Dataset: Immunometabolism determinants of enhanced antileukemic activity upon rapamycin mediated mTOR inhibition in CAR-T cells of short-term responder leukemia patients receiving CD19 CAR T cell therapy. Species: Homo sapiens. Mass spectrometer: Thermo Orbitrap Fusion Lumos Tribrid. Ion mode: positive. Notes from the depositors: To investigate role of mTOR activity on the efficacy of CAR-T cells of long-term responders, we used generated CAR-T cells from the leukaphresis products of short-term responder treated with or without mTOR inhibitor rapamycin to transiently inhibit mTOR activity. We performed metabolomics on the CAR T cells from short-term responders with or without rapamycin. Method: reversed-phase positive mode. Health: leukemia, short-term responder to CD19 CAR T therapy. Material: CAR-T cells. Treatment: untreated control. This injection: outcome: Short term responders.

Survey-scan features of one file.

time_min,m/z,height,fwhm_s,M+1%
9.53,712.3625,8.1e5,4,-
9.53,712.2191,7.3e5,5,-
9.53,830.7544,6.8e5,4,75
9.53,830.5869,6.2e5,5,110
9.53,712.5053,5.6e5,4,-
9.53,712.0758,5.5e5,4,-
9.53,712.6490,4.7e5,4,-
9.54,146.9804,9.6e5,33,-
9.54,141.0910,5.9e5,8,9
9.56,236.1647,1.9e6,4,14
9.56,695.0971,3.4e5,4,104
9.57,556.4799,5.2e5,4,-
9.57,695.3476,4.5e5,4,-
9.57,556.6804,3.7e5,4,-
9.57,556.2793,3.0e5,5,-
9.58,239.1491,2.1e6,6,11
9.58,118.0862,1.3e6,14,-
9.58,284.2068,7.0e5,6,15
9.58,261.1309,7.0e5,6,10
9.58,123.0804,4.9e5,5,-
9.58,256.1755,4.2e5,6,-
9.58,176.9720,3.5e5,175,-
9.60,446.5772,4.9e5,4,65
9.60,708.5103,2.9e5,3,-
9.61,182.1087,8.7e5,4,12
9.61,136.1031,3.6e5,4,-
9.61,114.0913,2.9e5,4,-
9.63,138.0913,7.1e5,11,-
9.63,123.0403,3.6e5,21,-
9.64,882.1060,1.1e6,4,-
9.64,756.3788,9.3e5,6,-
9.64,756.6655,7.6e5,3,-
9.64,756.5219,7.6e5,3,-
9.64,882.4408,4.8e5,8,95
9.64,756.8080,4.2e5,4,-
9.65,641.8263,2.0e6,4,-
9.65,733.6581,1.8e6,5,-
9.65,641.7010,1.6e6,4,-
9.65,1026.1159,1.6e6,4,-
9.65,732.7987,1.4e6,4,73
9.65,641.4505,1.2e6,5,90
9.65,756.2354,1.0e6,5,-
9.65,707.7894,8.6e5,2,20
9.65,1026.5173,7.1e5,4,-
9.65,881.9401,6.4e5,4,171
9.65,837.2417,6.3e5,6,93
9.65,1247.6255,5.4e5,4,-
9.65,836.7406,5.4e5,3,125
9.65,703.5034,5.0e5,2,-
9.65,1282.1410,4.9e5,4,-
9.65,661.7066,4.5e5,2,-
9.65,716.2090,4.4e5,4,-
9.65,360.0609,3.9e5,4,-
9.65,997.9005,3.6e5,2,-
9.65,881.7721,3.4e5,5,-
9.65,662.0832,3.3e5,4,-
9.65,343.0341,3.2e5,4,-
9.65,820.5882,3.2e5,8,137
9.65,707.5043,3.1e5,8,-
9.65,701.7868,3.0e5,2,-
9.66,1025.9154,1.9e6,4,-
9.66,641.5756,1.9e6,4,-
9.66,621.9452,1.6e6,4,-
9.66,854.7634,1.5e6,4,-
9.66,1026.3166,1.3e6,2,-
9.66,1241.1273,1.2e6,3,-
9.66,756.0925,1.1e6,4,-
9.66,1025.7147,9.8e5,4,35
9.66,836.9074,8.4e5,3,-
9.66,1247.1225,8.1e5,4,-
9.66,1246.8722,6.0e5,4,151
9.66,552.6185,5.4e5,4,-
9.66,717.7789,5.1e5,4,-
9.66,998.1001,4.9e5,3,-
9.66,707.6490,4.9e5,3,-
9.66,835.2437,4.8e5,4,83
9.66,834.5809,4.8e5,4,93
9.66,1252.8677,4.6e5,5,-
9.66,1004.2882,4.5e5,4,-
9.66,703.6459,4.4e5,4,-
9.66,998.3020,4.4e5,3,-
9.66,755.9486,4.4e5,4,47
9.66,1254.8558,4.4e5,2,43
9.66,642.0767,4.2e5,3,-
9.66,818.4173,4.1e5,3,-
9.66,1004.0881,4.0e5,3,-
9.66,1025.5144,3.9e5,5,-
9.66,695.0703,3.9e5,2,-
9.66,1254.6092,3.9e5,3,-
9.66,717.9232,3.7e5,2,-
9.66,661.9578,3.5e5,6,-
9.66,825.2536,3.4e5,4,75
9.66,1251.1173,3.4e5,2,-
9.66,707.3618,3.3e5,4,-
9.66,1252.6170,3.3e5,6,90
9.66,552.2839,3.3e5,4,-
9.66,834.7464,3.2e5,3,138
9.66,1058.1265,3.1e5,2,-
9.66,716.0665,3.1e5,4,-
9.66,1004.6883,3.0e5,3,-
